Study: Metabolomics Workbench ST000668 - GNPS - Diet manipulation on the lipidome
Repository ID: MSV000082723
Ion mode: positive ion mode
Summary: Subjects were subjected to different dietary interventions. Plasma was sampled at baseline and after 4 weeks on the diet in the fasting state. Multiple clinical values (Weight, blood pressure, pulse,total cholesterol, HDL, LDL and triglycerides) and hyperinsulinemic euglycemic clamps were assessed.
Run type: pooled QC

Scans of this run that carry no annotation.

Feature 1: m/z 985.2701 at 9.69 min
184.0715 4
285.2213 5
432.0815 3
521.4551 3
597.4865 8
605.5452 30
621.4827 3
623.4951 11
625.5115 6
645.4849 4
647.4958 4
758.5622 3
790.6984 3
831.7080 5
840.6982 42
845.6567 57
845.7324 22
856.7098 70
907.7676 50
925.7164 4
942.7612 100
985.2676 83

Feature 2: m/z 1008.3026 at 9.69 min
301.0603 3
430.0862 3
431.0824 3
507.0915 3
597.4794 5
605.5475 17
623.4946 5
625.5129 5
647.4977 3
831.7108 4
840.6967 24
845.6543 34
845.7300 21
856.7109 45
907.7711 36
925.7322 4
942.7401 42
942.7988 30
985.2626 100
985.7058 47
985.8273 3
1008.3022 28

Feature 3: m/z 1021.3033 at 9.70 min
59.0623 15
357.0640 3
605.5435 8
621.4885 3
623.4880 3
625.5087 3
810.5869 3
821.6588 3
840.7038 19
845.6539 23
845.7266 12
856.7087 28
907.7643 19
942.7438 30
942.7968 17
963.7237 4
985.2678 71
985.7068 34
985.8124 3
1008.3037 32
1008.7794 6
1021.2996 100

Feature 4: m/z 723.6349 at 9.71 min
59.0625 9
135.1162 3
147.1148 5
149.1317 2
161.1325 4
215.1782 2
229.1921 3
243.2067 2
279.2325 8
287.2688 3
297.2424 16
368.1648 3
369.3502 100
665.4495 4
665.5861 11
682.6063 21
723.6324 24

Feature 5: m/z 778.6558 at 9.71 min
369.3498 26
453.3898 23
467.4046 6
479.4069 35
481.4218 27
493.4209 21
507.4347 18
519.4391 12
521.4520 6
533.4526 6
535.4706 12
547.4689 5
549.4854 5
561.4850 15
563.4998 14
575.4971 6
577.5159 12
589.5140 5
682.6066 5
723.6289 16
743.6174 12
752.6729 100

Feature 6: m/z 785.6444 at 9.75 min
125.0063 2
184.0717 100
185.0798 10
363.1693 6
475.2913 11
492.4030 52
785.6453 82

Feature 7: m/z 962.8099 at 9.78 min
88.1123 5
575.4988 17
651.5278 6
848.6746 4
869.7209 5
886.7473 20
900.7040 28
900.7685 18
901.2373 3
933.7917 100
945.7516 2
962.8116 62

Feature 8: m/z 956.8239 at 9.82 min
625.5166 3
847.6704 4
854.7111 3
883.7432 9
936.7651 14
947.7035 100
956.8163 15

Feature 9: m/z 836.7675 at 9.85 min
88.1128 36
184.0714 4
493.4196 4
495.4370 3
507.4368 3
519.4366 4
521.4511 5
523.4720 3
545.4536 3
547.4669 7
549.4834 7
551.4995 7
575.4986 9
577.5144 16
792.7041 10
804.7000 25
810.5933 29
810.6552 8
810.7493 14
824.6767 74
824.7454 8
836.7612 100

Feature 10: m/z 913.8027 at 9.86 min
88.1123 4
339.2870 2
571.4673 11
573.4842 15
575.5004 4
577.5142 3
595.4645 4
597.4805 10
599.4986 7
601.5149 100
602.5193 38
603.5294 34
604.5342 11
613.4773 5
614.4847 2
615.4933 3
625.5168 3
851.7075 9
868.7346 23
877.7211 2
895.7316 17
896.7330 13

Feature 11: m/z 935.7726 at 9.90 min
59.0622 6
573.4856 6
574.4866 12
597.4827 4
598.4883 7
599.4980 4
600.5031 6
620.5302 2
621.4858 2
622.4881 5
624.5027 4
648.5018 3
899.7034 14
902.7233 8
909.7556 3
919.7529 100
935.7777 44

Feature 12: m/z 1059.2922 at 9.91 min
355.0691 3
356.0692 2
357.0673 3
573.4856 2
574.4904 5
577.5114 2
597.4911 3
598.4853 4
600.5015 3
601.5149 2
603.5275 3
622.4927 3
624.5006 2
625.5149 2
627.5325 6
899.7039 6
902.7318 5
919.7506 67
921.7433 3
935.7726 49
938.8028 64
1059.2860 100

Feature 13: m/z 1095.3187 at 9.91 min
59.0616 6
299.0645 2
355.0680 3
356.0717 3
357.0674 4
358.0665 3
431.0840 3
506.1034 3
573.4823 2
603.5291 2
627.5275 4
899.6897 4
919.7496 35
935.7722 23
938.7994 43
1059.2869 100
1095.3134 43

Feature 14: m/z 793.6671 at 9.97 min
492.4106 4
493.4230 28
494.4268 48
495.4392 59
496.4426 100
519.4386 48
520.4426 97
521.4547 15
522.4573 30
524.4728 5
547.4696 25
548.4734 59
549.4841 7
550.4882 17
575.5004 32
576.5048 97
577.5160 7
578.5193 22
603.5316 5
604.5343 17
776.6790 7
791.1640 5

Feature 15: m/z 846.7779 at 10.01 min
545.4518 6
546.4568 19
547.4651 45
548.4725 83
549.4767 100
550.4873 34
551.4910 35
572.4715 19
573.4778 32
574.4875 29
575.4916 39
576.5021 7
577.5071 10
599.4980 11
600.5034 48
601.5066 70
602.5178 6
603.5209 9
780.7018 25
811.7030 10
829.7139 74
844.0248 7

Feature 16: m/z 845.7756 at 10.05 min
261.2195 6
509.4531 10
545.4528 14
546.4568 26
547.4692 63
548.4720 100
549.4843 34
550.4883 62
561.4828 6
571.4683 16
572.4727 38
573.4855 22
574.4882 51
575.4991 8
576.5023 14
599.4998 27
600.5037 75
602.5182 13
806.7174 38
810.7004 10
828.7101 73
843.0256 6

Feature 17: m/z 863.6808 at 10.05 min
261.2211 3
545.4524 11
546.4536 21
547.4689 45
548.4721 85
549.4837 24
550.4881 48
551.4995 3
552.5046 6
571.4699 12
572.4727 31
573.4847 17
574.4878 38
575.5000 5
576.5038 11
599.5007 21
600.5026 59
601.5159 4
602.5175 10
810.6982 6
828.7130 26
845.7372 100

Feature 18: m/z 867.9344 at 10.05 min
197.0783 7
546.4540 12
547.4704 27
548.4707 61
549.4786 20
550.4855 35
551.5024 7
552.5032 8
571.4686 9
572.4688 19
573.4845 12
574.4850 29
575.4922 6
576.5039 14
599.5004 13
600.5011 36
602.5178 5
810.6991 7
828.7067 24
845.7327 100
863.6901 91
863.7689 15

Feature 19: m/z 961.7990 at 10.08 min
59.0629 3
575.4996 5
599.4990 7
601.5114 2
621.4797 2
623.4991 4
903.7380 4
920.7623 31
925.7192 100
925.7979 32
928.6630 2
928.7309 15
928.8288 25
961.7936 17

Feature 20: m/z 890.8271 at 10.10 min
88.1130 19
495.4385 5
521.4519 9
523.4677 3
533.4515 8
535.4673 24
537.4806 9
545.4539 2
547.4667 6
549.4838 9
559.4670 12
561.4816 15
573.4822 18
575.4980 13
577.5133 9
587.4990 7
589.5133 2
601.5157 4
603.5311 8
794.7176 2
815.7213 3
832.7316 100

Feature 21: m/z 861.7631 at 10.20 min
59.0626 4
538.4886 2
559.4698 2
560.4734 4
561.4846 11
562.4875 20
563.4993 6
564.5026 9
574.4872 4
575.4997 2
576.5025 3
586.4871 3
588.5032 4
599.4992 5
600.5020 12
601.5129 4
602.5170 9
841.8116 3
842.7255 8
858.7492 11
859.7518 100
861.7610 70

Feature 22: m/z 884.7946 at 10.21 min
563.4991 5
580.8256 3
585.4835 7
587.4996 26
589.5148 14
597.4839 9
599.4999 15
601.5140 3
612.8807 2
625.5128 2
866.8259 8
867.7375 15
878.7228 100

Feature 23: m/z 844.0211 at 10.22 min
184.0714 17
239.2362 2
481.4199 6
495.4397 15
509.4515 63
523.4685 39
537.4837 49
551.5004 11
565.5131 15
579.5334 3
782.5630 37
782.6483 3
782.7155 100

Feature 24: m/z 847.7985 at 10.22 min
263.2350 4
509.4529 3
523.4684 3
547.4683 40
548.4714 65
549.4829 68
550.4855 98
551.4985 11
552.5037 18
573.4838 58
574.4868 100
575.4987 45
576.5013 81
577.5151 4
578.5191 9
601.5155 30
602.5182 67
604.5327 5
782.7158 6
812.7147 7
830.7262 38
845.0374 6

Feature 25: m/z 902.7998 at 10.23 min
573.4832 11
575.4998 75
577.5144 3
590.5188 2
599.5000 42
601.5145 15
602.5129 3
603.5230 3
604.5262 4
605.5259 2
855.7343 5
885.7637 3
887.7756 31
902.7960 100

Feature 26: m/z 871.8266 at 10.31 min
535.4687 19
537.4833 39
547.4672 6
549.4838 11
550.4868 3
551.5026 3
552.5027 2
561.4843 43
563.4984 14
573.4848 7
574.4888 2
575.5001 59
577.5142 14
589.5152 9
598.4866 3
599.4974 17
601.5149 3
603.5263 2
834.7492 100
854.7263 3
855.7379 5

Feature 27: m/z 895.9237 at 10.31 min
535.4684 7
537.4822 16
549.4844 10
550.4888 6
551.4968 10
552.5015 6
561.4838 19
563.4980 6
573.4841 15
575.4986 76
577.5153 19
589.5135 4
598.4875 10
599.4991 36
601.5148 9
623.4979 5
784.5817 4
834.7491 61
854.7222 9
855.7364 14
871.7498 97
872.7631 100

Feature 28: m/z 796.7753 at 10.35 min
369.3494 3
495.4373 16
523.4672 100
551.4990 63
579.5308 11

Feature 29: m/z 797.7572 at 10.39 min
495.4386 7
496.4424 10
523.4689 50
524.4727 100
550.4880 14
551.4991 22
552.5029 46
579.5275 2
580.5372 8

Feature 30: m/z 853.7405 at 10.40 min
239.2339 3
547.4669 2
549.4828 55
551.4982 42
575.4982 100
577.5135 33
603.5290 17

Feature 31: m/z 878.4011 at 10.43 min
239.2342 3
263.2337 3
265.2487 4
313.2696 2
339.2854 2
575.4968 97
576.5024 4
577.5112 100
578.5114 13
579.5173 11
580.5242 8
581.5245 3
601.5118 98
602.5156 4
603.5236 19
604.5233 10
605.5256 5
857.7495 3

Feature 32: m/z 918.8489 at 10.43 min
88.1127 4
612.8822 6
613.8869 100
614.8920 72
615.8937 4
878.7908 3
889.7874 3
918.8409 20

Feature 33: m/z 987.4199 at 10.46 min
88.1121 15
577.5137 5
601.5135 3
603.5283 10
629.5428 4
649.5120 4
651.5276 11
653.5450 7
677.5434 4
905.7471 2
933.7831 11
944.8503 14
950.8088 100
987.4161 77

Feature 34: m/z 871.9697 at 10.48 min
184.0716 7
367.3365 2
369.3494 86
509.4556 7
523.4678 15
537.4833 95
551.5005 39
565.5149 19
664.6055 3
688.5942 26
810.5962 22
810.7495 100

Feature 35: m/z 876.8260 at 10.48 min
263.2358 3
264.2400 2
369.3499 3
537.4854 4
551.5012 3
574.4887 2
575.5008 29
576.5036 77
577.5084 100
578.5183 68
579.5218 72
601.5164 22
602.5193 82
603.5230 97
604.5353 9
605.5378 11
810.7507 6
841.7526 4
859.7624 28
873.9795 5

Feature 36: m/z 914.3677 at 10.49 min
263.2354 2
265.2505 3
339.2887 2
575.4975 3
577.5147 6
599.4987 19
601.5143 100
603.5294 75
605.5433 3
609.8631 21
610.8692 23
611.8758 16
612.8808 9
613.8882 4
627.5294 8
883.7684 6
896.8624 2
900.7968 2

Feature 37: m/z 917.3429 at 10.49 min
601.5145 3
603.5298 2
609.8624 4
610.8681 6
611.8752 9
612.8804 70
613.8882 42
614.8905 3
914.3217 13
917.3381 100

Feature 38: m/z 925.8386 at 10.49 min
287.2351 4
313.2542 3
339.2872 4
577.5155 19
578.5190 31
603.5311 22
604.5355 43
606.5504 4
611.8764 7
612.8828 100
613.8890 51
614.8923 5
623.5008 4
624.5024 8
625.5145 12
626.5193 26
627.5276 5
628.5338 8
651.5297 6
652.5348 15
908.7737 31
917.3410 61

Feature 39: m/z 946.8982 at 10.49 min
88.1125 18
89.1155 3
102.1277 4
339.2866 2
577.5155 9
578.5169 17
602.5190 2
603.5307 13
604.5331 23
606.5481 3
624.5023 5
625.5129 7
626.5175 16
627.5316 2
628.5366 5
651.5285 4
652.5275 10
908.7698 14
917.3404 3
925.7987 100

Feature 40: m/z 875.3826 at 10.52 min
263.2349 5
265.2505 3
313.2716 3
339.2872 2
537.4845 3
563.4990 3
574.4857 2
575.4977 98
576.5015 86
577.5128 95
578.5164 76
601.5132 100
602.5172 95
603.5310 9
604.5326 11
836.7635 5
840.7452 4
857.7516 5
858.7570 24
872.9764 4

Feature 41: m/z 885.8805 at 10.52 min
239.2346 2
263.2348 3
265.2501 3
574.4866 2
575.4987 66
576.5024 96
577.5139 59
578.5178 87
601.5140 62
602.5175 100
603.5272 5
604.5305 9
858.7586 7
875.7807 18

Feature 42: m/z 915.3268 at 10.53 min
59.0620 1
575.4998 1
576.5023 2
577.5148 1
578.5186 2
601.5148 2
602.5182 3
609.8620 2
610.8690 28
611.8757 30
612.8811 17
613.8849 6
614.8879 1
616.5333 1
875.7816 1
885.7711 2
912.3923 1
915.3272 100

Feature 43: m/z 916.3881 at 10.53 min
610.8683 16
611.8749 100
612.8820 82
613.8868 28
614.8899 3

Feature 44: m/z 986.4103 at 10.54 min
88.1122 4
611.8750 7
612.8800 6
613.8879 2
916.3340 16
970.7004 3
970.8734 100
986.4115 20

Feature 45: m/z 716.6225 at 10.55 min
147.1162 3
161.1327 4
243.2098 3
259.2410 2
369.3512 100
370.3540 13
371.3592 7
690.6138 13
716.6229 6

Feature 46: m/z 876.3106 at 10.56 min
265.2524 4
563.5007 3
575.5005 13
576.5045 17
577.5141 100
578.5214 19
579.5225 12
589.5173 3
601.5158 6
602.5196 18
603.5292 93
605.5412 3
859.7667 9
862.7791 5
873.9835 3

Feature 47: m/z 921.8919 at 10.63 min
88.1127 20
89.1160 2
891.8057 4
907.7624 42
908.7678 100

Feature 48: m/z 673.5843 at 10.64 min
119.0895 2
121.0998 2
123.1170 4
133.0987 1
135.1128 4
137.1368 2
147.1180 1
149.1302 3
161.1240 3
165.1586 2
247.2330 3
305.2433 9
317.2498 5
345.2978 1
369.3476 37
371.2993 2
385.3083 16
397.3056 6
505.4592 6
673.5885 100

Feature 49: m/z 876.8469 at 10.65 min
239.2357 4
265.2514 8
313.2722 4
339.2878 4
575.4966 45
577.5115 99
578.5283 12
578.8829 4
578.9224 5
579.0817 11
579.2693 9
579.5259 27
601.6038 4
603.5269 100
604.5607 5
604.9325 3
605.1350 7
605.3269 4
605.5363 14
841.7543 2
859.7682 21
873.9879 8

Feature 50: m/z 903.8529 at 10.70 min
265.2509 3
576.5032 3
577.5138 3
578.5182 4
601.5146 32
602.5181 50
603.5286 92
604.5319 100
605.5469 29
606.5486 46
629.5453 4
630.5496 8
868.7756 2
886.7881 18
900.9146 4

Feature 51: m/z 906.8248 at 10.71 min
265.2505 2
576.5015 2
578.5166 2
601.5140 14
602.5164 34
603.5300 51
604.5342 100
605.5403 23
606.5466 40
607.5454 8
608.5573 3
609.5627 2
630.5486 4
886.7883 5
903.8118 25
906.8264 75

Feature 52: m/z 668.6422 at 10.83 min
147.1151 2
161.1307 2
369.3497 42
370.3534 100
371.3570 69

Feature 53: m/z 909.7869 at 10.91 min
265.2506 1
575.4968 1
577.5139 3
579.5306 3
603.5309 24
605.5463 35
607.5580 4
625.5101 1
627.5271 1
631.5610 4
904.8249 6
909.7833 100

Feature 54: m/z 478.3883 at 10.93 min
88.1132 100
165.0898 12
205.1208 2
429.3705 18
478.3844 8

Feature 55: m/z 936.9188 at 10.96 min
88.1132 29
601.5147 9
603.5297 18
605.5446 3
629.5461 9
631.5608 37
633.5785 12
657.5762 4
871.7634 9
913.8146 4
930.8426 100

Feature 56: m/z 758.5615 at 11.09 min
149.0221 7
167.0344 2
184.0721 40
191.0688 2
209.0795 2
279.1570 2
363.1684 1
391.2830 8
492.4012 11
758.5644 100

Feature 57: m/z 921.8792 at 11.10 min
577.5145 12
579.5287 3
605.5466 100
607.5615 58
633.5759 16
906.8419 48

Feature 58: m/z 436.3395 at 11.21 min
57.0718 3
71.0895 2
88.1143 4
102.1281 3
121.0262 3
149.0231 100
167.0343 20
191.0706 8
209.0790 7
275.1649 3
279.1578 13
391.2838 42
401.2171 4
419.3108 5
436.3369 55

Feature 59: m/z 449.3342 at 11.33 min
59.0620 33
149.0231 30
177.0033 4
177.0412 7
191.0708 6
195.0187 16
195.0526 5
200.0530 3
209.0769 9
219.0494 11
219.0924 3
237.0637 7
279.0887 9
279.1101 9
279.1552 3
279.2235 3
301.1382 6
413.2625 100
449.3318 14

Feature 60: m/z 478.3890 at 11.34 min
88.1132 100
413.2635 13
478.3848 12

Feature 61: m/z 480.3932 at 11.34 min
88.1122 15
89.1163 14
149.0238 3
195.0183 5
195.0530 4
219.0592 3
279.0921 7
301.1457 4
411.9566 3
413.2643 34
449.3287 5
476.8864 2
478.0830 2
478.3846 100
480.3934 4

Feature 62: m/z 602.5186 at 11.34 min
88.1124 18
149.0184 2
219.0512 4
237.0632 4
237.1015 5
279.0813 4
279.0947 11
413.2638 36
449.3313 4
478.3877 100
479.2147 4
480.3973 6

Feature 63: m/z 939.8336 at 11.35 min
549.4841 4
577.5150 26
605.5447 12
607.5621 6
633.5760 15
635.5933 34
661.6096 30
663.6243 2
689.6381 2
758.5615 3
908.8572 12
934.8743 100
939.8318 84
